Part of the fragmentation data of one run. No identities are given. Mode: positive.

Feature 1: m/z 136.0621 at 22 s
peak_mz,rel_int
119.0359,100.0
136.0609,54.3
92.0251,11.6
94.0399,6.4
109.0518,5.1
110.0351,4.3
91.0560,3.7
120.0380,3.6

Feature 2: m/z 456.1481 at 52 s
peak_mz,rel_int
456.1455,100.0
293.0641,46.5
294.0917,26.6
295.0974,11.5
127.0372,7.7
329.0869,7.3
234.1206,7.1

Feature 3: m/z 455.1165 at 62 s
peak_mz,rel_int
455.1148,100.0
293.0629,74.9
294.0687,12.9
290.0559,3.1
295.0700,1.7

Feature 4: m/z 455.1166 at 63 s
peak_mz,rel_int
455.1153,100.0
293.0635,82.2
294.0671,14.3
290.0562,4.9

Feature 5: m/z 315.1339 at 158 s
peak_mz,rel_int
225.1023,100.0
315.1347,61.3
169.0754,29.2
226.1058,16.1
227.1121,5.6
170.0782,4.4
182.0827,3.7
297.1222,3.4
149.0610,2.8

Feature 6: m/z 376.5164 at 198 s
peak_mz,rel_int
243.0875,100.0
172.0875,12.7
244.0904,11.6
198.0663,8.4
216.0770,8.1
359.1362,6.2
200.0820,5.6
140.0671,3.5

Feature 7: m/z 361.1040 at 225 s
peak_mz,rel_int
137.0595,100.0
219.0179,17.2
170.9962,11.7
175.0743,10.8
187.0745,10.3
98.9753,8.3
158.9943,8.1
122.0365,8.0
248.0820,6.8
138.0630,6.4
201.0034,5.8
177.0070,5.7
157.0637,5.5
129.0702,5.4
131.0495,5.3
151.0734,5.3
276.0766,5.3
291.1058,5.1

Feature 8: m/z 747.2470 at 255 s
peak_mz,rel_int
747.2463,100.0
389.1059,7.1
622.0278,3.7

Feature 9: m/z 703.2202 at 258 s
peak_mz,rel_int
703.2204,100.0
347.0942,13.6
471.1496,2.5
381.0716,1.8
360.0953,1.6
348.0981,1.6
644.0033,1.2
472.1402,1.2
363.0557,1.1
699.3130,1.0
185.0431,0.9
201.0421,0.7

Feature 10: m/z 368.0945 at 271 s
peak_mz,rel_int
135.0441,100.0
158.9969,20.9
98.9758,13.8
219.0181,13.6
185.0133,12.2
201.0072,11.3
124.9916,10.0
136.0479,9.8
237.0278,7.8
177.0077,6.7
143.0015,6.0
203.0211,5.6
170.9958,4.9
363.0609,3.7
161.0110,3.5
182.9963,3.4
116.9861,3.2
252.0558,2.4

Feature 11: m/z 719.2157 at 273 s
peak_mz,rel_int
719.2142,100.0
717.2004,75.9
487.1432,42.7
347.0948,15.9
488.1463,10.8
135.0453,5.6
363.0642,2.4
622.0247,2.2
503.1116,2.1
485.1270,1.8
392.0872,1.6
203.0703,1.6

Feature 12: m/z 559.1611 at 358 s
peak_mz,rel_int
559.1586,100.0
137.0597,84.2
337.0717,32.1
557.1407,14.3
338.0714,9.3
175.0728,6.5
189.0936,6.0
387.0876,6.0
362.0791,5.4
138.0601,5.3
360.1019,5.3
493.1261,5.1
417.1021,4.9

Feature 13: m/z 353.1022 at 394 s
peak_mz,rel_int
185.0595,100.0
151.0391,66.7
186.0657,29.8
305.0823,22.3
235.0753,20.3
247.0746,18.4
277.0857,17.7
137.0227,17.4
293.0792,16.9
135.0444,11.9
265.0862,11.4
282.0526,11.2
219.0794,10.8
278.0620,10.8
263.0711,10.1
262.0633,9.3
335.0934,8.7
173.0596,8.2

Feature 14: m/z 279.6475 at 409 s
peak_mz,rel_int
184.0733,100.0
104.1073,51.3
136.9317,39.4
162.9466,38.0
180.9565,31.4
125.0001,31.0
112.9914,30.6
154.9408,22.6
198.9680,16.3
131.0018,15.2
192.9582,14.1
139.0319,13.7
86.0986,12.4
118.9214,11.7
166.0623,11.2
210.9685,10.3
185.0776,8.3
216.9765,7.5

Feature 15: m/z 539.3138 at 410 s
peak_mz,rel_int
483.2479,100.0
104.1077,46.6
337.2740,19.9
484.2520,16.6
146.9818,15.8
502.3299,15.2
473.1968,10.8
539.3131,8.2
184.0737,7.6
337.2047,6.3
86.0979,6.3
509.7785,4.6
455.1871,4.3
503.3316,4.3
319.1950,4.0
240.0981,3.8
502.2600,3.3
510.2757,2.7

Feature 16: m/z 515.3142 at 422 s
peak_mz,rel_int
459.2481,100.0
104.1077,51.2
313.2737,31.0
146.9825,18.0
460.2519,14.3
478.3301,13.9
515.3104,9.1
184.0729,8.5
86.0979,6.8
485.7769,6.1
479.3299,5.2
449.1947,4.9
486.2768,4.8
314.2750,4.7
478.2617,4.2
162.9459,3.7
180.9583,3.0
105.1121,3.0

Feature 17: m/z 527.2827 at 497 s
peak_mz,rel_int
527.2817,100.0
313.2722,36.9
215.0166,9.0
485.2709,7.6
289.0562,6.1
314.2816,6.0

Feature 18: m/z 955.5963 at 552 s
peak_mz,rel_int
613.4847,100.0
337.2726,54.2
351.2539,46.8
277.2193,37.7
179.1438,22.3
614.4890,22.3
352.2540,16.4
338.2784,14.8
184.0725,12.9
808.5906,10.3
615.4960,7.5
278.2235,6.9
335.2608,6.4
631.4952,6.0
787.6059,5.9
782.5601,5.5
295.2298,5.0

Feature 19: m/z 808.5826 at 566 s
peak_mz,rel_int
146.9817,100.0
808.5813,89.7
749.5084,57.5
625.5157,50.9
750.5110,29.1
603.5351,29.0
626.5189,23.2
604.5399,12.5
184.0750,12.4
806.5656,7.4
86.0981,6.8
623.5048,6.4
467.2502,5.5
751.5151,5.4
747.4985,5.4
504.3465,5.4
627.5253,4.4
605.5335,3.8

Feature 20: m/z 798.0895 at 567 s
peak_mz,rel_int
184.0736,100.0
146.9825,14.1
504.3468,8.1
625.5143,6.7
185.0743,5.9
786.6035,5.7
749.5020,5.5
782.5670,4.3
750.5157,3.8
787.6054,3.5
337.2744,3.5
603.5391,3.3
626.5264,2.9
723.4948,2.5
783.5718,2.5
599.5006,2.1

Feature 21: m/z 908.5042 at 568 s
peak_mz,rel_int
305.9796,100.0
908.5053,44.5
306.9814,18.2
603.5283,9.0
906.4909,7.8
782.5728,7.5
307.9834,6.5
86.0977,4.3
605.5558,3.9

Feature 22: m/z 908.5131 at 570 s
peak_mz,rel_int
305.9796,100.0
908.5147,51.0
306.9838,14.3
303.9901,8.0
906.5084,8.0
307.9793,7.0
808.5926,4.4

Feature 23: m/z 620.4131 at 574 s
peak_mz,rel_int
540.0047,100.0
477.9887,36.0
558.0170,31.4
475.9940,24.3
393.9708,18.4
620.4099,15.8
455.9875,15.4
413.9771,14.2
415.9726,13.8
541.0108,11.6
351.9601,8.6
331.9528,8.4
289.9423,6.7
457.9841,5.9
353.9561,5.9
329.9573,4.6
290.9282,4.0
333.9487,3.9

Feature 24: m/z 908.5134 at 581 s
peak_mz,rel_int
305.9810,100.0
908.5088,48.2
306.9832,10.9
906.5077,8.6
303.9886,6.1
307.9830,4.9
104.1076,4.8
605.5480,3.9
284.0012,3.6
286.9923,3.2
808.5791,3.1
603.5388,3.1
184.0742,3.0
782.5757,2.8

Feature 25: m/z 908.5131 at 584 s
peak_mz,rel_int
305.9810,100.0
908.5103,48.1
306.9833,17.6
906.4882,7.7
307.9861,6.1
603.5406,6.1
303.9887,5.7
605.5455,4.5
286.9887,4.0
628.2648,3.7
626.2535,2.9
104.1048,2.8
808.5959,2.6
604.5363,2.5

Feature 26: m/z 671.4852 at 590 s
peak_mz,rel_int
671.4836,100.0
575.5068,28.1
576.5069,15.6
577.5148,13.0
669.4608,12.9
245.2273,7.0
391.2454,7.0
184.0771,6.6
337.2747,5.8
669.9366,5.5
155.0123,5.3
335.2184,5.1

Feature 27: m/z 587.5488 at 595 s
peak_mz,rel_int
587.5467,100.0
558.0157,15.7
586.0429,8.2

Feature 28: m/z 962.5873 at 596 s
peak_mz,rel_int
962.5887,100.0
681.3407,10.8
683.3624,5.6
682.3575,2.9
799.5355,2.2
808.5788,2.0
736.5341,1.6
505.3472,1.4

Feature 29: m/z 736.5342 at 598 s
peak_mz,rel_int
736.5345,100.0
184.0729,48.8
734.5649,6.9
308.2916,5.9
185.0764,5.2
304.2631,3.4
306.2851,3.0
733.5532,2.7
599.5098,2.5

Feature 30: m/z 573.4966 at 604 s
peak_mz,rel_int
573.4963,100.0
572.0381,4.9

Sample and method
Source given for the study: food metagenome
Mass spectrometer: maXis
This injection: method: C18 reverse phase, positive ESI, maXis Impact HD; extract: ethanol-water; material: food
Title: GFOP - Food - Plate1-26;28
